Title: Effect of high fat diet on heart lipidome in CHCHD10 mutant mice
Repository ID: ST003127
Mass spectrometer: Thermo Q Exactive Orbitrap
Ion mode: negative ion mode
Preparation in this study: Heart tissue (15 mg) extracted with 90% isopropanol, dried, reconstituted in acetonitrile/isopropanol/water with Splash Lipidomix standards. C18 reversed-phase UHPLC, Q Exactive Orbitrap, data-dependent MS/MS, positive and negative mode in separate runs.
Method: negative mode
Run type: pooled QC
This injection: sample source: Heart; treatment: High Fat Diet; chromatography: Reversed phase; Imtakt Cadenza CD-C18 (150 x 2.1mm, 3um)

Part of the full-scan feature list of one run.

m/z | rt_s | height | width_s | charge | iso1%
339.200 | 1328 | 7.2e5 | 45 | 1 | 22
1028.770 | 1328 | 3.4e5 | 8 | 1 | 69
1193.799 | 1328 | 3.4e5 | 9 | 1 | 70
797.384 | 1328 | 3.3e5 | 7 | 1 | 42
638.572 | 1328 | 3.3e5 | 18 | 1 | 56
655.562 | 1328 | 3.1e5 | 6 | - | -
1054.785 | 1328 | 2.2e5 | 8 | 1 | 73
635.882 | 1328 | 2.2e5 | 21 | - | -
1103.752 | 1328 | 1.0e5 | 8 | - | -
782.389 | 1328 | 1.0e5 | 7 | - | -
784.386 | 1328 | 8.4e4 | 5 | - | -
602.892 | 1328 | 2.0e5 | 21 | 1 | 48
312.172 | 1328 | 1.9e5 | 37 | - | -
265.148 | 1328 | 1.6e5 | 11 | - | -
254.065 | 1328 | 1.1e5 | 12 | - | -
814.631 | 1329 | 1.1e5 | 8 | - | -
396.146 | 1329 | 8.3e4 | 31 | - | -
791.541 | 1330 | 2.5e5 | 11 | - | -
958.790 | 1330 | 2.4e5 | 8 | - | -
636.879 | 1330 | 1.5e5 | 14 | - | -
986.821 | 1330 | 1.4e5 | 8 | 1 | 81
744.590 | 1330 | 9.9e4 | 7 | - | -
818.497 | 1330 | 8.3e4 | 10 | - | -
1463.956 | 1330 | 8.3e4 | 7 | - | -
646.611 | 1330 | 8.2e5 | 11 | 1 | 49
806.598 | 1330 | 6.9e5 | 12 | 1 | 62
686.600 | 1330 | 5.5e5 | 12 | - | -
634.882 | 1330 | 4.7e5 | 14 | - | -
833.700 | 1330 | 2.9e5 | 7 | 1 | 56
972.806 | 1330 | 2.5e5 | 8 | 1 | 52
959.795 | 1330 | 2.3e5 | 5 | - | -
771.480 | 1330 | 2.3e5 | 5 | 1 | 49
633.886 | 1330 | 2.1e5 | 11 | - | -
632.887 | 1330 | 2.0e5 | 14 | - | -
824.496 | 1330 | 1.6e5 | 10 | 1 | 38
807.458 | 1330 | 1.5e5 | 5 | 1 | 54
1330.212 | 1330 | 1.5e5 | 5 | 1 | 91
601.896 | 1330 | 1.3e5 | 12 | - | -
822.495 | 1330 | 1.2e5 | 7 | 1 | 82
944.776 | 1330 | 1.2e5 | 6 | 1 | 71
